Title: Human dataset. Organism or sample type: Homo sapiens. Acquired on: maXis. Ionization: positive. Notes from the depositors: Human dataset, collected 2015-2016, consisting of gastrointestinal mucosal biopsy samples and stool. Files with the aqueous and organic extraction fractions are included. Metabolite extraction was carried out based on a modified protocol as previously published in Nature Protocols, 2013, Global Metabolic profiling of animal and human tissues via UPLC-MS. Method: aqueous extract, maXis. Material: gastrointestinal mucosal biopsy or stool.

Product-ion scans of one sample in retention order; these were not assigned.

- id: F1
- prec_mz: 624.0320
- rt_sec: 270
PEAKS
622.029/999
540.005/119
477.988/54
558.015/43
475.992/31
393.970/29
455.987/24
413.976/22

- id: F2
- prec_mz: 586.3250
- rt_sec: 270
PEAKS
129.102/999
558.016/748
226.119/550
233.164/497
120.080/454
231.148/398
155.079/389
227.101/367
197.128/311
430.189/282
136.062/273
537.314/258
452.227/251
518.312/249

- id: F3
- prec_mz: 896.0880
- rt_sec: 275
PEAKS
129.101/999
199.107/538
227.101/407
315.201/357
216.133/354
226.118/298
204.098/230
297.191/218
155.082/198
187.071/188
230.150/174
198.124/173
430.193/154
256.164/150

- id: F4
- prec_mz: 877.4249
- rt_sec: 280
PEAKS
129.102/999
343.234/471
227.101/330
155.080/324
341.149/259
173.093/249
215.140/245
199.104/243
120.078/233
402.162/218
272.117/212
337.178/208
197.124/206
226.115/204

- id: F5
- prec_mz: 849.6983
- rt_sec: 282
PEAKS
227.105/999
199.107/895
129.102/777
136.076/663
228.169/465
230.151/383
120.082/359
270.177/287
547.297/284
242.125/272
379.149/270
630.339/250
186.086/247
270.105/247

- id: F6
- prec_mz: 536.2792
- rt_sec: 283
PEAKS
251.120/999
120.081/917
206.100/565
129.100/327
233.165/309
446.263/291
171.112/289
235.108/271
169.099/265
104.051/231
349.200/229
201.121/205
170.085/200
253.124/200

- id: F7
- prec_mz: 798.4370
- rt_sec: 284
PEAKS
129.102/999
227.100/724
199.106/268
155.080/254
355.193/189
242.192/181
228.104/171
228.173/167
204.096/165
483.288/159
355.160/155
685.325/151
210.168/145
201.088/142

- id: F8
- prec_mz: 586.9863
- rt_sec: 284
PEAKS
129.101/999
199.105/636
558.010/421
120.083/351
517.245/345
227.103/330
200.108/322
242.116/301
127.084/270
337.192/231
130.106/213
554.373/208
159.093/200
237.136/198

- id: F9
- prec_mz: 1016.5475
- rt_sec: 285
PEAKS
129.102/999
199.108/414
431.190/264
430.184/254
227.102/224
438.243/211
216.133/188
230.148/183
359.188/181
454.271/173
147.110/171
169.131/170
136.074/168
854.303/166

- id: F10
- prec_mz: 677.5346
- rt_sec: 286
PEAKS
129.102/999
227.103/532
155.078/359
120.080/329
199.107/305
226.118/296
311.202/178
187.070/169
224.101/168
213.086/159
430.192/158
242.113/157
339.201/156
242.187/152

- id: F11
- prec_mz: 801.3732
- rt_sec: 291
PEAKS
334.138/999
263.102/947
235.106/737
129.101/472
120.080/454
136.079/324
227.101/240
335.139/226
735.363/210
236.123/206
433.203/200
421.171/193
110.069/182
171.110/182

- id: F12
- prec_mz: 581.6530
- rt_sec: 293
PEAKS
129.103/999
246.181/537
213.084/372
120.080/367
301.111/362
226.118/341
398.170/306
110.071/280
133.062/280
341.142/277
517.239/272
333.151/270
343.223/257
358.168/244

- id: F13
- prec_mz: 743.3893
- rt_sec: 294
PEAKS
129.102/999
659.345/535
159.091/471
286.176/471
201.126/469
359.196/375
430.227/366
416.257/358
298.137/324
226.154/322
186.121/281
226.119/279
259.148/270
173.091/256

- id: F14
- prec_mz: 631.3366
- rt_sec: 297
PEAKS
237.134/999
129.101/515
110.070/392
350.214/284
451.267/239
503.275/231
159.091/220
183.115/205
416.263/199
214.118/193
166.060/192
158.094/190
186.125/188
167.070/176

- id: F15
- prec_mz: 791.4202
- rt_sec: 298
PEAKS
129.102/999
227.104/427
729.930/340
198.089/266
199.106/245
711.932/230
327.185/225
520.001/225
635.354/225
250.117/223
130.068/202
102.054/200
155.081/198
354.173/195

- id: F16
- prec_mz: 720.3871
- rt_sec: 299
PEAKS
136.077/999
129.103/899
318.146/571
155.082/442
216.138/398
226.115/391
230.145/391
387.200/354
437.205/352
233.162/347
261.156/319
197.128/312
370.153/305
199.107/293

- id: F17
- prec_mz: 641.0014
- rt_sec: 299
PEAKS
129.101/999
602.027/655
226.118/481
199.106/427
246.180/319
213.086/264
309.198/249
337.178/245
267.176/238
102.054/236
227.102/232
201.120/230
603.036/228
538.014/221

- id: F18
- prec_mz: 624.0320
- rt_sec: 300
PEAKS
622.029/999
540.005/123
477.988/50
558.016/35
393.970/35
475.992/32
455.987/28
624.032/24
415.972/20

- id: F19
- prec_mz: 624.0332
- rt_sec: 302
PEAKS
622.029/999
540.005/124
477.989/53
558.015/46
475.992/32
455.985/32
393.969/31
413.975/21
624.031/21

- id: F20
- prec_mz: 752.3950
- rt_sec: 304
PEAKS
129.101/999
237.132/421
296.194/378
159.087/373
155.080/370
729.933/342
185.091/339
709.953/315
171.118/311
136.076/291
157.132/287
343.190/284
120.079/263
226.116/263

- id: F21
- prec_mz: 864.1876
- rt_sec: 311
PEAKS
227.103/999
355.159/963
129.102/871
186.086/676
240.096/666
197.127/596
110.073/543
243.135/540
258.108/519
199.107/502
102.055/490
215.136/467
483.215/431
230.117/414

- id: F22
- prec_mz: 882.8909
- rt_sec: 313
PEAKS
217.134/999
227.101/944
240.097/768
355.157/744
129.101/611
136.076/600
172.114/515
292.133/473
186.086/464
199.109/446
240.134/415
230.112/411
483.227/370
169.096/357

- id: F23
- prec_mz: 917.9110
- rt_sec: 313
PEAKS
217.140/999
129.105/428
172.118/367
136.077/206
245.136/190
212.106/122
297.196/117
166.089/115
227.107/106
218.143/100
618.327/97
226.122/91
325.193/91
169.100/89

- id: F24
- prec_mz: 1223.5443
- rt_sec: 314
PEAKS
217.140/999
245.134/259
129.104/235
172.118/226
740.405/127
325.192/121
218.142/97
297.198/87
230.117/85
226.122/84
212.105/83
324.159/77
136.078/77
166.089/72

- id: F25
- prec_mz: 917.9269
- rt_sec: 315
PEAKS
217.144/999
129.107/462
172.121/350
136.080/238
245.140/171
212.110/147
218.147/119
227.110/112
230.121/94
297.201/94
223.115/92
166.091/90
169.102/84
325.197/84

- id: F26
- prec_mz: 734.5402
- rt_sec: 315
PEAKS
129.106/999
217.143/880
136.080/707
120.085/504
172.120/489
166.091/419
212.110/323
227.109/239
230.121/219
297.201/210
223.114/208
215.145/206
226.125/185
155.086/174

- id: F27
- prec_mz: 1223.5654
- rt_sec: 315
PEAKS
217.143/999
245.139/260
129.106/224
172.120/204
218.147/136
740.418/130
297.201/113
325.197/93
212.110/86
612.316/73
226.124/72
324.165/68
741.422/65
803.936/61

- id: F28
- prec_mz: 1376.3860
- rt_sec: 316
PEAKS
217.143/999
129.106/297
245.139/287
325.195/251
612.318/198
740.414/171
212.110/159
172.121/150
329.193/145
218.146/132
324.165/120
297.200/117
270.154/116
258.119/114

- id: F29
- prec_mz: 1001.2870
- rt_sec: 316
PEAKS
217.145/999
129.107/374
172.121/322
245.140/224
136.080/136
212.110/121
218.147/118
325.198/93
297.203/90
979.271/87
227.111/85
740.420/82
230.121/80
166.092/76

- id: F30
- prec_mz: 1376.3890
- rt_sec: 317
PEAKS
217.145/999
129.107/395
245.140/335
325.199/227
172.121/226
740.419/225
218.147/195
612.323/161
212.108/143
297.204/136
324.164/122
136.078/112
270.153/107
166.088/100

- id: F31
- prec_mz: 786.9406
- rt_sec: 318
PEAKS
217.145/999
129.107/785
136.080/618
172.121/487
166.092/311
120.085/277
212.111/264
226.127/211
223.115/193
230.122/166
297.202/161
325.198/159
227.111/145
215.147/144

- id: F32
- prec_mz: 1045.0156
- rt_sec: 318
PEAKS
129.106/999
136.081/711
329.160/562
216.105/491
120.085/441
339.180/393
766.231/337
230.122/335
841.266/320
485.252/318
110.075/316
238.127/286
169.103/279
237.136/264

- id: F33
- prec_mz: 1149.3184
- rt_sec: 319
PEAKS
129.107/999
136.080/819
485.253/712
329.161/578
339.179/562
766.230/452
230.123/399
104.056/393
169.103/386
237.137/366
256.139/346
305.109/338
120.084/321
185.099/319

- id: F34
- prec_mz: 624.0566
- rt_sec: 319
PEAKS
622.053/999
540.026/115
478.006/53
558.037/39
393.984/28
476.010/24
456.004/24
415.988/21
624.057/20

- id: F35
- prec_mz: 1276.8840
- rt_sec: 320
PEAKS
129.105/999
766.214/976
485.243/976
357.182/713
462.118/704
136.077/635
329.154/624
339.173/624
238.122/575
104.055/539
305.103/527
231.048/502
374.209/488
237.131/472

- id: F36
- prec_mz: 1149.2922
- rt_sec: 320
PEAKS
129.104/999
136.078/849
485.241/674
120.082/632
766.210/581
104.054/564
230.117/556
357.183/532
339.173/500
237.131/500
238.123/499
467.231/496
110.073/468
216.101/455

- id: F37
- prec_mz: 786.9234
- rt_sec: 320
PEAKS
217.140/999
129.104/859
136.077/694
172.118/669
120.082/460
166.089/338
227.107/262
223.111/255
212.106/231
215.142/219
230.116/193
245.134/188
325.190/186
244.133/186

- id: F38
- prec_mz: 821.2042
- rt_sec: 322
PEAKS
136.077/999
166.087/638
120.082/637
129.103/499
110.072/428
226.120/196
235.121/191
209.140/186
197.129/179
216.100/172
270.146/161
237.132/160
169.097/139
211.147/135

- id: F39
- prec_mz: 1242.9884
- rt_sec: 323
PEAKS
465.138/999
536.176/516
305.104/370
431.150/331
292.084/286
485.245/258
408.115/252
466.139/234
104.055/227
129.104/199
357.183/172
256.134/161
238.123/160
339.173/147

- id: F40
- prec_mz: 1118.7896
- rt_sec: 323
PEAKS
465.137/999
305.104/534
292.083/404
536.176/384
431.149/336
408.115/304
466.141/271
104.054/270
129.105/263
485.245/244
136.078/206
256.133/205
357.184/174
238.124/165

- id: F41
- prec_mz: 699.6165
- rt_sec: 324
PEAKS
120.083/999
136.078/986
166.089/520
129.104/417
110.073/253
104.055/213
119.050/189
339.174/165
485.242/152
141.104/141
183.152/132
209.097/132
167.085/120
155.084/116

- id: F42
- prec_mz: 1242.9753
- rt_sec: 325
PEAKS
465.133/999
536.171/413
305.101/407
431.144/352
292.081/297
485.240/280
408.111/271
466.135/245
104.054/227
129.102/172
467.131/155
136.076/153
238.120/150
256.131/146

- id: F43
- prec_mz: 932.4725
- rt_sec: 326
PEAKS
465.128/999
136.075/917
129.102/912
120.080/791
292.078/586
166.086/516
305.098/501
110.071/418
104.053/408
431.142/373
230.112/358
485.233/357
185.091/342
408.107/319

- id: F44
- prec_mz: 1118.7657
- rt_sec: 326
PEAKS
465.129/999
305.098/590
292.078/516
536.166/501
408.107/464
431.141/369
136.076/358
129.102/325
256.127/319
104.052/313
466.131/312
485.234/277
238.118/222
357.174/219

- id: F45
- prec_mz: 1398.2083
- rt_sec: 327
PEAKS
465.128/999
536.163/547
292.079/402
305.098/368
431.140/278
408.109/268
485.233/243
104.053/221
256.128/209
466.130/193
537.168/179
467.128/174
357.174/163
339.166/145

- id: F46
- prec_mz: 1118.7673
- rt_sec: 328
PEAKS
465.128/999
431.142/597
536.164/580
305.098/555
292.077/551
408.106/536
104.053/495
485.234/444
136.075/416
466.132/319
329.149/292
129.101/280
185.092/275
230.111/273

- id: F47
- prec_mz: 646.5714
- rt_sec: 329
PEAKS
136.075/999
110.071/833
248.159/726
120.080/673
446.257/636
436.245/484
644.011/455
349.207/451
181.105/435
622.290/425
173.094/359
187.108/326
337.198/322
129.102/316

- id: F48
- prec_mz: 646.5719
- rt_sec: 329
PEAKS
136.073/999
120.080/872
147.112/688
209.102/587
110.072/550
248.160/486
337.197/423
447.263/390
379.187/386
446.258/359
365.192/358
622.290/343
129.101/338
201.087/329

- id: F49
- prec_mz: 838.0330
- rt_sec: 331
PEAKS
136.075/999
129.101/980
159.090/934
186.124/710
110.070/621
130.064/594
169.135/527
201.122/513
173.129/409
157.062/303
312.154/295
302.111/294
327.156/294
363.173/287

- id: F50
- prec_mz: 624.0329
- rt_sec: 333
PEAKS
622.029/999
540.005/130
477.988/48
558.015/47
393.970/37
475.993/31
331.953/27
455.986/27
413.976/26
624.031/24

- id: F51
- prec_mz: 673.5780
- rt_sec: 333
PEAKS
120.080/999
136.075/922
209.104/861
129.101/770
230.148/548
192.075/533
231.150/405
280.143/380
199.105/370
512.292/359
210.106/334
110.071/311
201.083/296
166.061/275

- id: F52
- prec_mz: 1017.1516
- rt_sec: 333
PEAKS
465.127/999
129.102/683
292.078/680
431.141/679
136.075/494
305.099/439
485.232/431
467.125/427
157.099/359
408.105/359
216.098/349
120.083/345
101.070/337
256.129/333

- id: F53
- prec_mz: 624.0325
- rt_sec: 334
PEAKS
622.030/999
540.005/109
477.988/42
558.016/40
455.986/30
393.969/27
475.993/27
415.972/21
413.975/21

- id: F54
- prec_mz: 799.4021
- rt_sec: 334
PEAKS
136.075/999
120.080/923
166.086/673
129.101/644
110.071/320
238.117/290
305.098/219
173.092/204
237.132/193
226.118/187
209.136/186
169.097/185
276.168/177
253.090/169

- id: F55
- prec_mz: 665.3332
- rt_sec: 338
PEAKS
622.027/999
623.032/258
120.081/203
321.124/157
129.102/131
415.965/93
173.090/86
540.003/86
213.159/82
255.153/75
413.979/74
477.989/74
617.677/74
645.900/71

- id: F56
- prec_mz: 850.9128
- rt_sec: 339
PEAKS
217.136/999
129.102/993
136.075/653
172.116/589
166.086/382
120.079/369
226.118/357
169.095/336
227.102/320
215.137/281
223.106/259
245.132/251
230.112/249
212.102/246

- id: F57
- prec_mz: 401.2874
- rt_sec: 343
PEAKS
401.286/999
115.959/320
311.951/146
133.968/133
373.965/116
393.965/114
371.975/86
313.935/85
331.952/85
211.064/82
289.937/78
305.159/78
100.963/75
202.051/72

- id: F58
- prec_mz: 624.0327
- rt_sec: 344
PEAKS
622.029/999
540.005/132
477.989/49
558.015/46
393.969/32
475.992/29
413.977/27
455.986/24
415.972/23
331.953/22
624.030/21

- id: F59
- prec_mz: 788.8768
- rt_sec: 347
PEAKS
129.101/999
217.136/824
136.075/493
172.115/492
120.080/458
212.102/382
227.100/343
200.140/274
226.120/268
244.128/251
166.086/233
169.095/233
110.070/232
181.061/226

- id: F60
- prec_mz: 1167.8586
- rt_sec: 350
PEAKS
413.164/999
484.204/758
201.086/701
431.177/580
330.129/390
183.076/355
485.207/288
628.252/235
213.083/226
502.213/173
173.091/169
403.181/167
202.090/166
395.153/164

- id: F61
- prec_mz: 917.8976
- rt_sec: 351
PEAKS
217.136/999
129.102/709
172.114/435
136.075/316
212.101/270
325.185/227
141.101/210
245.130/194
169.095/193
218.140/177
166.086/171
270.145/170
219.130/167
618.815/162

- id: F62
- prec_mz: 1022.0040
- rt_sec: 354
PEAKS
484.202/999
413.166/870
330.129/846
201.087/830
431.176/571
183.076/454
284.123/394
502.213/355
213.088/350
238.118/283
272.123/278
628.253/266
571.234/251
414.163/237

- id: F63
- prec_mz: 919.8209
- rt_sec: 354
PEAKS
217.136/999
129.102/585
136.075/451
172.115/401
230.112/347
120.082/245
155.081/226
215.137/215
258.109/204
199.106/196
218.140/192
110.071/190
226.118/181
212.100/178

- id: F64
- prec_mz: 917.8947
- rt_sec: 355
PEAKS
129.101/999
217.135/957
172.113/450
136.073/403
212.103/261
120.079/258
245.132/257
325.185/211
166.085/201
104.051/180
227.104/180
329.183/177
230.117/176
244.129/151

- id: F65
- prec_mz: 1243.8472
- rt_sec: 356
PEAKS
465.128/999
408.104/706
292.076/579
485.231/520
104.052/471
431.143/460
536.161/389
258.090/385
467.126/306
466.129/287
357.180/282
256.129/278
305.097/276
169.097/263

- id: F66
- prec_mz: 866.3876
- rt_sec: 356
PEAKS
129.101/999
120.080/876
159.090/403
169.099/379
217.135/321
316.109/282
136.074/262
197.127/261
143.118/242
110.070/240
226.117/237
186.086/222
103.052/220
302.098/200

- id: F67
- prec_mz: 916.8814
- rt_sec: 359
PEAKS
129.101/999
159.091/648
217.136/521
120.080/455
136.076/324
172.114/279
275.207/253
130.064/252
773.349/229
216.099/204
249.157/174
240.133/167
104.052/164
201.122/162

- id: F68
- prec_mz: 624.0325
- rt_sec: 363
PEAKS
622.029/999
540.005/125
477.989/49
558.016/39
475.992/36
455.986/29
393.970/29
624.033/23
415.972/21

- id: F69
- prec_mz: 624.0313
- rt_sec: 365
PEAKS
622.029/999
540.005/114
477.989/45
558.015/43
393.971/34
475.993/30
455.987/26

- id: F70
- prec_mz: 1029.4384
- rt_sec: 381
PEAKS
120.081/999
376.169/455
341.146/340
229.099/335
489.252/263
201.105/254
217.082/237
153.102/191
270.108/188
110.071/180
191.118/167
159.092/166
272.105/161
129.102/146

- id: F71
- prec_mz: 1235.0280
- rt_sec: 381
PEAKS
120.081/999
229.099/895
376.168/601
201.105/572
230.109/551
341.143/410
489.253/325
153.101/286
972.514/257
272.106/256
191.117/229
400.147/225
358.171/222
186.124/220

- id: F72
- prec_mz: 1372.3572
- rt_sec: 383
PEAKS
229.100/999
376.169/884
201.104/789
489.252/502
341.141/462
153.102/434
454.229/424
237.133/382
110.071/304
377.171/302
588.320/269
461.253/257
129.103/236
186.121/229

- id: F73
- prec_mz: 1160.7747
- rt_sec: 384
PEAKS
129.102/999
120.080/373
356.229/280
231.166/271
243.131/226
233.163/225
242.151/213
261.160/201
390.197/199
214.155/193
244.091/185
782.074/184
228.173/183
201.118/182

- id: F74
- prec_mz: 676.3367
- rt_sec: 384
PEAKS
245.094/999
104.052/798
205.097/744
188.070/722
344.162/516
129.103/499
413.186/494
316.160/403
364.148/354
166.088/342
217.082/319
240.136/316
542.224/287
246.094/272

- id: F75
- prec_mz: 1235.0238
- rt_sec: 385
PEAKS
120.080/999
229.099/693
376.168/447
201.104/424
153.102/344
454.228/330
341.141/318
358.173/307
489.253/274
173.075/271
110.070/265
764.402/248
159.093/246
200.105/246

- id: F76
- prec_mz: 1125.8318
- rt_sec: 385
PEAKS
120.081/999
376.167/757
489.252/462
229.099/450
341.145/419
272.108/416
159.089/283
201.105/273
377.170/260
261.160/256
104.052/254
270.110/253
130.063/225
271.106/207

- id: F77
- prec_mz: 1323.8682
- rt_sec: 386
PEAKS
129.102/999
120.079/783
356.230/774
187.107/648
233.164/554
326.134/526
215.137/491
228.173/478
234.172/436
261.158/436
457.227/436
314.172/406
244.092/395
215.102/386

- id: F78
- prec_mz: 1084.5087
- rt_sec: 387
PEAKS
129.101/999
120.080/572
187.106/416
215.102/379
261.161/330
215.137/318
228.171/270
231.167/253
244.094/244
183.148/218
357.176/206
374.246/199
344.143/196
201.123/193

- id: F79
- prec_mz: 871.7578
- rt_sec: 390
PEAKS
129.102/999
120.080/841
136.075/487
226.117/314
213.086/281
159.089/240
243.131/229
103.053/210
146.062/210
201.120/210
143.116/205
110.070/203
240.135/200
390.129/196

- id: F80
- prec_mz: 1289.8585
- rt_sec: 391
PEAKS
129.101/999
187.107/607
261.160/597
243.134/570
233.164/555
120.081/512
356.226/473
211.106/376
231.169/376
228.171/375
215.102/364
357.174/340
244.093/339
215.139/315

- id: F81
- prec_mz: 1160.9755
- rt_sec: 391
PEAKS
129.101/999
120.081/417
215.102/331
228.170/299
243.134/281
233.164/275
187.107/230
356.229/226
390.201/192
231.170/189
261.158/189
244.091/183
201.123/151
301.147/147

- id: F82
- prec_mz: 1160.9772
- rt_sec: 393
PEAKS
129.102/999
120.080/352
228.172/259
243.134/257
233.164/254
187.107/252
231.170/232
356.230/230
136.075/201
215.104/200
261.159/177
244.093/142
285.159/141
676.218/130

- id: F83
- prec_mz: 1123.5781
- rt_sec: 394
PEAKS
120.080/999
129.102/833
277.122/457
110.072/442
136.076/442
376.170/346
229.102/319
465.132/319
341.144/311
201.100/301
454.223/293
101.069/279
201.119/276
547.220/276

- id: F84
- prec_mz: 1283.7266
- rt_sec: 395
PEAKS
129.102/999
1047.596/707
120.081/617
630.415/492
823.507/456
939.553/410
889.529/409
1047.095/408
716.438/368
1048.093/365
273.155/360
890.027/346
840.391/339
216.097/336

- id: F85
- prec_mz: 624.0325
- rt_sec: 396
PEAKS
622.030/999
540.006/120
477.990/52
558.016/45
475.992/31
393.970/27
455.988/25
413.977/21
415.972/20

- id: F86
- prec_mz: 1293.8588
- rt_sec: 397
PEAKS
120.081/999
129.102/991
136.074/437
1047.119/380
468.210/338
284.123/317
185.091/311
243.130/305
997.088/299
656.856/295
889.538/279
201.123/275
277.116/266
889.030/266

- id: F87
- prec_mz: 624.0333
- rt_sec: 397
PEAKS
622.030/999
540.005/127
477.989/52
558.016/41
393.970/33
475.992/31
455.986/27
624.032/21
413.976/20

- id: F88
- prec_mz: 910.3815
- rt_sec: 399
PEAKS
136.075/999
120.080/877
129.103/744
169.096/560
283.141/538
141.102/475
281.111/431
226.115/396
159.077/373
199.178/340
227.174/339
240.132/322
384.187/294
110.072/263

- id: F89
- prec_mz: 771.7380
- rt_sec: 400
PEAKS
129.102/999
120.080/942
136.075/640
186.124/458
169.133/393
110.071/372
201.122/295
217.138/278
169.095/269
130.065/266
141.102/251
159.086/240
143.118/235
226.117/228

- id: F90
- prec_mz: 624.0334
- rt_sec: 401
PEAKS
622.030/999
540.006/148
477.989/46
558.016/46
393.970/37
475.994/34
413.976/28
455.987/25

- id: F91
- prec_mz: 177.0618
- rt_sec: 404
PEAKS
149.029/999
121.033/401
150.033/175
151.032/49
122.039/33
92.906/21
93.035/20
